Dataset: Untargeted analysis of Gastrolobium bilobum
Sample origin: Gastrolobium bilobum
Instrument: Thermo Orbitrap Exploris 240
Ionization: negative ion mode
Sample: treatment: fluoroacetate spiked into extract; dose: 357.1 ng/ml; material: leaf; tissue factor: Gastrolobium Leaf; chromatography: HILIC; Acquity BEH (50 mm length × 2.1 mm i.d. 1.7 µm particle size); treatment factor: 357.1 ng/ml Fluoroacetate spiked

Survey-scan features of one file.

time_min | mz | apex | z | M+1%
1.64 | 182.897 | 1.2e5 | - | -
1.64 | 144.977 | 1.1e5 | - | -
1.64 | 351.091 | 9.0e4 | - | -
1.64 | 101.934 | 7.4e4 | - | -
1.64 | 143.952 | 7.0e4 | - | -
1.64 | 136.892 | 6.6e4 | - | -
1.64 | 117.929 | 5.6e4 | - | -
1.64 | 191.855 | 4.8e5 | - | -
1.64 | 283.104 | 4.4e5 | - | -
1.64 | 172.868 | 3.5e5 | - | -
1.64 | 127.026 | 1.9e5 | - | -
1.64 | 142.982 | 1.1e5 | - | -
1.64 | 238.858 | 8.6e4 | - | -
1.64 | 175.061 | 7.8e4 | - | -
1.64 | 250.884 | 5.1e4 | - | -
1.64 | 174.908 | 4.4e4 | - | -
1.64 | 170.871 | 5.5e5 | - | -
1.64 | 180.900 | 3.5e5 | - | -
1.64 | 185.866 | 2.1e5 | - | -
1.64 | 173.829 | 1.8e5 | - | -
1.64 | 359.877 | 1.8e5 | - | -
1.64 | 357.880 | 1.6e5 | - | -
1.64 | 141.868 | 1.5e5 | - | -
1.64 | 126.881 | 1.4e5 | - | -
1.64 | 102.957 | 1.1e5 | - | -
1.64 | 321.904 | 1.0e5 | - | -
1.64 | 255.927 | 7.9e4 | - | -
1.64 | 212.056 | 5.4e4 | - | -
1.64 | 159.879 | 5.1e4 | - | -
1.64 | 215.877 | 1.7e5 | - | -
1.64 | 319.827 | 1.5e5 | - | -
1.64 | 196.877 | 9.8e4 | - | -
1.65 | 265.886 | 2.3e5 | - | -
1.65 | 223.840 | 2.1e5 | - | -
1.65 | 75.009 | 1.9e5 | - | -
1.65 | 269.845 | 1.8e5 | - | -
1.65 | 192.900 | 1.6e5 | - | -
1.65 | 262.892 | 1.4e5 | - | -
1.65 | 296.982 | 1.4e5 | - | -
1.65 | 217.866 | 5.6e5 | - | -
1.65 | 467.716 | 4.3e5 | - | -
1.65 | 125.873 | 3.9e5 | - | -
1.65 | 440.661 | 3.8e5 | - | -
1.65 | 127.870 | 2.7e5 | - | -
1.65 | 438.664 | 2.6e5 | - | -
1.65 | 234.832 | 1.0e5 | - | -
1.65 | 161.850 | 5.4e5 | - | -
1.65 | 183.835 | 4.4e5 | - | -
1.65 | 116.929 | 3.7e5 | - | -
1.65 | 211.831 | 2.3e5 | - | -
1.65 | 72.943 | 2.6e5 | - | -
1.65 | 177.845 | 2.4e5 | - | -
1.65 | 223.900 | 2.0e5 | - | -
1.66 | 94.925 | 5.0e5 | - | -
1.66 | 227.056 | 5.0e5 | - | -
1.66 | 156.866 | 3.9e5 | - | -
1.66 | 162.835 | 3.7e5 | - | -
1.66 | 170.848 | 3.6e5 | - | -
1.67 | 220.854 | 5.2e5 | - | -
1.67 | 198.803 | 2.4e5 | - | -
1.67 | 136.892 | 1.8e5 | - | -
1.67 | 134.895 | 5.7e5 | - | -
1.67 | 223.839 | 3.8e5 | - | -
1.67 | 287.811 | 2.8e5 | - | -
1.67 | 178.834 | 3.2e5 | - | -
1.67 | 191.019 | 2.4e5 | - | -
1.68 | 110.899 | 4.1e5 | - | -
1.68 | 184.868 | 3.2e5 | - | -
1.68 | 218.965 | 3.9e5 | - | -
1.68 | 144.923 | 3.2e5 | - | -
1.68 | 100.934 | 2.2e5 | - | -
1.68 | 118.931 | 2.7e5 | - | -
1.68 | 286.854 | 2.2e5 | - | -
1.69 | 370.815 | 1.4e5 | - | -
1.69 | 80.002 | 4.6e4 | - | -
1.69 | 91.000 | 3.2e5 | - | -
1.69 | 800.650 | 6.0e4 | - | -
1.69 | 632.728 | 1.2e5 | - | -
1.69 | 716.689 | 7.8e4 | - | -
1.69 | 801.649 | 7.1e4 | 1 | 67
1.69 | 886.610 | 4.5e4 | - | -
1.70 | 548.766 | 3.4e5 | - | -
1.70 | 466.803 | 2.1e5 | - | -
1.70 | 467.167 | 6.4e4 | - | -
1.70 | 634.726 | 8.1e4 | - | -
1.70 | 843.631 | 8.1e4 | 1 | 58
1.70 | 759.668 | 7.0e4 | 1 | 51
1.70 | 842.631 | 5.3e4 | - | -
1.71 | 718.688 | 4.7e4 | - | -
1.71 | 464.805 | 5.5e5 | 1 | 10
1.71 | 550.765 | 1.4e5 | - | -
1.71 | 182.999 | 5.1e4 | - | -
1.71 | 266.950 | 4.7e4 | - | -
1.71 | 479.141 | 1.4e5 | 1 | 24
1.71 | 98.907 | 1.2e5 | - | -
1.71 | 142.897 | 5.2e4 | - | -
1.72 | 372.812 | 7.7e4 | - | -
1.72 | 532.793 | 7.7e4 | - | -
1.72 | 223.798 | 7.3e4 | - | -
1.72 | 100.905 | 6.0e4 | - | -
1.72 | 221.800 | 5.4e4 | - | -
1.72 | 79.018 | 4.9e4 | - | -
1.72 | 448.831 | 1.2e5 | - | -
1.72 | 370.815 | 1.2e5 | - | -
1.72 | 442.812 | 1.1e5 | - | -
1.72 | 364.870 | 2.0e5 | - | -
1.72 | 286.854 | 1.4e5 | - | -
1.72 | 68.996 | 8.8e4 | - | -
1.72 | 454.776 | 7.0e4 | - | -
1.72 | 182.999 | 6.0e4 | - | -
1.72 | 366.868 | 5.6e4 | - | -
1.72 | 280.908 | 2.2e5 | - | -
1.72 | 462.165 | 1.4e5 | - | -
1.72 | 358.851 | 1.1e5 | - | -
1.73 | 196.947 | 1.4e5 | - | -
1.73 | 195.051 | 8.5e4 | - | -
1.73 | 354.841 | 7.2e4 | - | -
1.73 | 165.023 | 7.1e4 | - | -
1.73 | 227.061 | 5.9e4 | - | -
1.73 | 446.191 | 1.1e5 | - | -
1.73 | 270.880 | 6.7e4 | - | -
1.73 | 182.980 | 4.9e4 | - | -
1.73 | 149.046 | 4.6e4 | - | -
1.73 | 432.857 | 6.0e4 | - | -
1.73 | 144.923 | 4.7e5 | - | -
1.73 | 173.926 | 1.7e5 | - | -
1.73 | 218.030 | 8.0e4 | - | -
1.73 | 185.022 | 5.3e4 | - | -
1.73 | 327.130 | 5.1e4 | - | -
1.74 | 203.022 | 3.1e5 | - | -
1.74 | 272.018 | 9.9e4 | - | -
1.74 | 129.936 | 8.5e4 | - | -
1.74 | 249.095 | 1.1e5 | - | -
1.74 | 145.924 | 6.6e4 | - | -
1.74 | 162.839 | 1.8e5 | - | -
1.74 | 239.067 | 1.1e5 | - | -
1.74 | 172.868 | 1.0e5 | - | -
1.74 | 213.880 | 5.9e4 | - | -
1.74 | 553.157 | 5.7e4 | - | -
1.74 | 100.934 | 4.5e5 | - | -
1.74 | 160.842 | 1.6e5 | - | -
1.74 | 170.871 | 1.5e5 | - | -
1.74 | 243.062 | 1.4e5 | - | -
1.74 | 347.071 | 1.4e5 | - | -
1.74 | 227.056 | 6.8e4 | - | -
1.74 | 338.867 | 5.9e4 | - | -
1.74 | 315.893 | 4.8e4 | - | -
1.74 | 163.025 | 4.6e4 | - | -
1.75 | 296.074 | 2.9e5 | - | -
1.75 | 133.051 | 2.2e5 | - | -
1.75 | 164.836 | 8.7e4 | - | -
1.75 | 489.122 | 7.1e4 | - | -
1.75 | 400.836 | 5.2e4 | - | -
1.75 | 411.106 | 2.0e5 | - | -
1.75 | 279.083 | 1.7e5 | - | -
1.75 | 438.125 | 6.7e4 | - | -
1.75 | 101.934 | 6.3e4 | - | -
1.75 | 413.104 | 6.0e4 | - | -
1.75 | 93.008 | 5.2e5 | - | -
1.75 | 235.926 | 2.9e5 | - | -
1.75 | 421.135 | 2.8e5 | 1 | 24
1.75 | 180.900 | 1.8e5 | - | -
1.75 | 265.054 | 1.5e5 | - | -
1.75 | 143.046 | 6.5e4 | - | -
1.75 | 227.060 | 5.4e4 | - | -
1.75 | 136.910 | 5.4e4 | - | -
1.75 | 332.849 | 5.1e4 | - | -
1.75 | 151.061 | 3.1e5 | - | -
1.75 | 254.906 | 7.5e4 | - | -
1.75 | 327.108 | 7.0e4 | - | -
1.75 | 375.130 | 5.7e4 | - | -
1.76 | 102.957 | 1.9e5 | - | -
1.76 | 192.929 | 8.9e4 | - | -
1.76 | 371.098 | 8.8e4 | - | -
1.76 | 274.890 | 8.8e4 | - | -
1.76 | 416.883 | 8.6e4 | - | -
1.76 | 102.949 | 5.0e4 | - | -
1.77 | 342.877 | 1.7e5 | - | -
1.77 | 348.896 | 1.6e5 | - | -
1.77 | 296.981 | 1.2e5 | - | -
1.77 | 341.088 | 7.6e4 | - | -
1.77 | 245.984 | 7.5e4 | - | -
1.77 | 322.893 | 4.9e4 | - | -
1.77 | 426.839 | 9.4e4 | - | -
1.77 | 310.114 | 6.4e4 | - | -
1.77 | 104.954 | 7.4e4 | - | -
1.77 | 484.871 | 5.6e4 | - | -
1.77 | 175.025 | 5.1e4 | - | -
1.77 | 182.978 | 6.9e4 | - | -
1.77 | 184.993 | 5.2e4 | - | -
1.77 | 195.906 | 5.0e4 | - | -
1.77 | 146.923 | 4.6e4 | - | -
1.77 | 184.916 | 4.4e4 | - | -
1.78 | 264.934 | 2.6e5 | - | -
1.78 | 182.897 | 5.7e4 | - | -
1.78 | 184.984 | 4.4e4 | - | -
1.78 | 494.826 | 6.0e4 | - | -
1.78 | 96.970 | 4.6e4 | - | -
1.78 | 282.084 | 2.7e5 | 1 | 9
1.78 | 366.046 | 4.5e4 | - | -
1.79 | 68.002 | 1.1e5 | - | -
1.79 | 350.072 | 9.6e4 | - | -
1.79 | 129.019 | 4.8e4 | - | -
1.79 | 182.980 | 4.7e4 | - | -
1.79 | 187.098 | 8.9e4 | - | -
1.79 | 418.059 | 5.6e4 | - | -
1.79 | 212.965 | 4.4e4 | - | -
1.79 | 356.099 | 1.5e5 | - | -
1.79 | 196.994 | 6.7e4 | - | -
1.79 | 188.933 | 6.6e4 | - | -
1.79 | 424.086 | 4.4e4 | - | -
1.79 | 79.018 | 4.3e4 | - | -
1.79 | 146.966 | 2.9e5 | - | -
1.79 | 116.929 | 2.8e5 | - | -
1.79 | 194.906 | 2.6e5 | - | -
1.79 | 250.982 | 6.0e4 | - | -
1.79 | 119.947 | 5.4e4 | - | -
1.79 | 88.004 | 4.8e4 | - | -
1.79 | 247.960 | 4.5e4 | - | -
1.80 | 208.935 | 3.0e5 | - | -
1.80 | 210.931 | 1.8e5 | - | -
1.80 | 391.125 | 9.5e4 | - | -
1.80 | 160.061 | 9.3e4 | - | -
1.80 | 273.891 | 7.2e4 | - | -
1.80 | 248.887 | 6.0e4 | - | -
1.80 | 381.096 | 4.9e4 | - | -
1.80 | 187.038 | 2.7e5 | - | -
1.80 | 197.067 | 2.3e5 | - | -
1.80 | 235.954 | 1.2e5 | - | -
1.80 | 286.951 | 1.1e5 | - | -
1.80 | 189.035 | 9.1e4 | - | -
1.80 | 223.909 | 7.3e4 | - | -
1.80 | 335.891 | 7.1e4 | - | -
1.80 | 472.834 | 4.6e4 | - | -
1.80 | 151.061 | 1.9e5 | - | -
1.80 | 410.865 | 1.7e5 | - | -
1.80 | 177.903 | 6.1e4 | - | -
1.81 | 443.119 | 2.1e5 | - | -
1.81 | 404.846 | 5.0e4 | - | -
1.81 | 478.852 | 1.1e5 | - | -
1.81 | 523.123 | 9.6e4 | - | -
1.81 | 272.883 | 5.7e4 | - | -
1.81 | 220.083 | 2.5e5 | - | -
1.81 | 144.992 | 8.3e4 | - | -
1.81 | 384.072 | 6.4e4 | - | -
1.81 | 212.020 | 5.0e4 | - | -
1.81 | 334.076 | 3.7e5 | 1 | 14
1.81 | 241.047 | 2.1e5 | - | -
1.81 | 68.996 | 2.1e5 | - | -
1.81 | 120.032 | 2.0e5 | - | -
1.81 | 68.002 | 1.4e5 | - | -
1.81 | 208.986 | 7.8e4 | - | -
1.81 | 173.957 | 6.3e4 | - | -
1.82 | 435.091 | 3.2e5 | 1 | 20
1.82 | 330.119 | 8.5e4 | - | -
1.82 | 191.020 | 6.8e4 | - | -
1.82 | 146.035 | 5.7e4 | - | -
1.82 | 519.052 | 4.9e4 | - | -
1.82 | 581.021 | 4.7e4 | - | -
1.82 | 601.139 | 4.6e4 | - | -
1.82 | 187.942 | 2.8e5 | - | -
1.82 | 146.939 | 2.6e5 | - | -
1.82 | 173.009 | 1.0e5 | - | -
1.82 | 305.013 | 8.0e4 | - | -
1.82 | 571.066 | 6.4e4 | - | -
1.82 | 318.980 | 2.0e5 | - | -
1.82 | 226.996 | 1.8e5 | - | -
1.82 | 503.079 | 9.8e4 | - | -
1.82 | 513.034 | 8.8e4 | - | -
1.82 | 57.976 | 7.0e4 | - | -
1.82 | 550.142 | 6.4e4 | - | -
1.82 | 182.999 | 6.3e4 | - | -
1.82 | 533.151 | 1.9e5 | 1 | 22
1.82 | 194.989 | 8.0e4 | - | -
1.82 | 99.009 | 7.0e4 | - | -
1.83 | 129.019 | 6.6e4 | - | -
1.83 | 363.973 | 5.5e4 | - | -
1.83 | 237.025 | 4.8e4 | - | -
1.83 | 262.976 | 4.7e4 | - | -
1.83 | 229.937 | 1.4e5 | - | -
1.83 | 174.954 | 1.2e5 | - | -
1.83 | 227.053 | 5.7e4 | - | -
1.83 | 481.096 | 4.3e5 | 1 | 30
1.83 | 142.982 | 2.3e5 | - | -
1.83 | 182.046 | 1.2e5 | - | -
1.83 | 210.969 | 8.9e4 | - | -
1.83 | 188.056 | 6.6e4 | - | -
1.83 | 345.083 | 2.5e5 | - | -
1.83 | 82.972 | 1.3e5 | - | -
1.83 | 174.077 | 1.2e5 | - | -
1.83 | 497.071 | 6.2e4 | - | -
1.83 | 280.983 | 4.7e4 | - | -
1.83 | 168.981 | 4.7e4 | - | -
1.84 | 111.020 | 2.3e5 | - | -
1.84 | 220.960 | 1.1e5 | - | -
1.84 | 335.054 | 9.1e4 | - | -
1.84 | 549.084 | 8.9e4 | - | -
1.84 | 176.949 | 5.5e4 | - | -
1.84 | 118.993 | 5.3e5 | - | -
1.84 | 144.977 | 3.0e5 | - | -
1.84 | 299.077 | 9.7e4 | - | -
1.84 | 200.953 | 7.2e4 | - | -
1.84 | 184.916 | 6.7e4 | - | -
1.84 | 236.830 | 6.3e4 | - | -
1.84 | 299.089 | 2.4e5 | - | -
1.84 | 355.104 | 2.1e5 | 1 | 25
1.84 | 219.015 | 1.2e5 | - | -
1.84 | 219.077 | 8.3e4 | - | -
1.84 | 346.086 | 5.3e4 | - | -
1.84 | 289.060 | 5.2e4 | - | -
1.84 | 431.098 | 5.0e4 | - | -
1.84 | 303.085 | 4.0e5 | - | -
1.84 | 381.102 | 3.4e5 | - | -
1.84 | 330.104 | 2.8e5 | - | -
1.84 | 305.082 | 1.4e5 | - | -
1.84 | 227.057 | 8.2e4 | - | -
1.84 | 423.091 | 6.5e4 | - | -
1.84 | 267.109 | 6.0e4 | - | -
1.85 | 243.000 | 7.0e4 | - | -
1.85 | 295.103 | 2.0e5 | - | -
1.85 | 100.905 | 5.6e4 | - | -
1.85 | 269.088 | 3.3e5 | - | -
1.85 | 75.009 | 2.8e5 | - | -
1.85 | 331.080 | 2.4e5 | 1 | 14
1.85 | 409.097 | 2.3e5 | - | -
1.85 | 358.099 | 1.7e5 | - | -
1.85 | 259.059 | 1.1e5 | - | -
1.85 | 234.761 | 8.8e4 | - | -
1.85 | 329.088 | 7.9e4 | - | -
1.85 | 172.958 | 5.6e5 | - | -
1.85 | 325.093 | 1.0e5 | - | -
1.85 | 375.093 | 7.7e4 | - | -
1.85 | 386.842 | 5.2e4 | - | -
1.85 | 146.923 | 4.5e4 | - | -
1.86 | 98.972 | 2.4e5 | - | -
1.86 | 197.963 | 1.8e5 | - | -
1.86 | 232.764 | 1.1e5 | - | -
1.86 | 232.925 | 9.5e4 | - | -
1.86 | 316.875 | 8.1e4 | - | -
1.86 | 226.801 | 1.1e5 | - | -
1.86 | 207.066 | 9.7e4 | - | -
1.86 | 472.834 | 6.8e4 | - | -
1.86 | 230.766 | 6.6e4 | - | -
1.86 | 184.984 | 5.3e4 | - | -
1.86 | 278.930 | 5.1e4 | - | -
1.86 | 159.869 | 5.0e4 | - | -
1.86 | 400.050 | 4.7e4 | - | -
1.86 | 332.922 | 2.3e5 | - | -
1.86 | 383.060 | 2.0e5 | - | -
1.87 | 326.903 | 4.9e5 | - | -
1.87 | 327.130 | 1.6e5 | - | -
1.87 | 451.047 | 5.4e4 | - | -
1.87 | 218.033 | 5.2e4 | - | -
1.87 | 184.993 | 4.8e4 | - | -
1.87 | 157.872 | 1.4e5 | - | -
1.87 | 181.072 | 5.9e4 | - | -
1.87 | 248.887 | 5.7e4 | - | -
1.87 | 328.045 | 4.3e5 | - | -
1.87 | 154.947 | 5.9e4 | - | -
1.87 | 182.999 | 5.8e4 | - | -
1.87 | 464.020 | 4.4e4 | - | -
1.87 | 258.916 | 3.6e5 | - | -
1.87 | 155.874 | 2.3e5 | - | -
1.87 | 224.803 | 1.6e5 | - | -
1.87 | 396.033 | 1.1e5 | - | -
1.87 | 238.932 | 1.1e5 | - | -
1.87 | 384.862 | 8.6e4 | - | -
1.87 | 219.963 | 7.3e4 | - | -
1.87 | 178.815 | 5.7e4 | - | -
1.87 | 256.920 | 4.6e4 | - | -
1.88 | 242.052 | 4.7e5 | - | -
1.88 | 216.036 | 1.4e5 | - | -
1.88 | 93.021 | 1.5e5 | - | -
1.88 | 367.907 | 9.4e4 | - | -
1.89 | 129.976 | 2.7e5 | - | -
1.89 | 306.919 | 1.1e5 | - | -
1.89 | 385.114 | 6.1e4 | - | -
1.89 | 254.960 | 5.8e4 | - | -
1.89 | 210.884 | 6.5e4 | - | -
1.89 | 129.019 | 5.9e4 | - | -
1.89 | 212.882 | 4.9e4 | - | -
1.89 | 116.929 | 2.1e5 | - | -
1.89 | 138.860 | 1.8e5 | - | -
1.89 | 157.062 | 1.1e5 | - | -
1.89 | 396.892 | 6.0e4 | - | -
1.89 | 242.943 | 5.9e4 | - | -
1.89 | 256.958 | 4.4e4 | - | -
1.89 | 343.046 | 2.4e5 | - | -
1.89 | 227.055 | 7.4e4 | - | -
1.89 | 285.909 | 7.2e4 | - | -
1.89 | 328.904 | 6.5e4 | - | -
1.89 | 392.895 | 4.8e4 | - | -
1.89 | 247.960 | 4.5e4 | - | -
1.89 | 125.900 | 6.0e4 | - | -
1.89 | 260.916 | 5.1e4 | - | -
1.89 | 546.840 | 5.1e4 | - | -
1.89 | 333.938 | 4.5e4 | - | -
1.90 | 244.985 | 1.5e5 | - | -
1.90 | 203.056 | 1.5e5 | - | -
1.90 | 168.989 | 1.3e5 | - | -
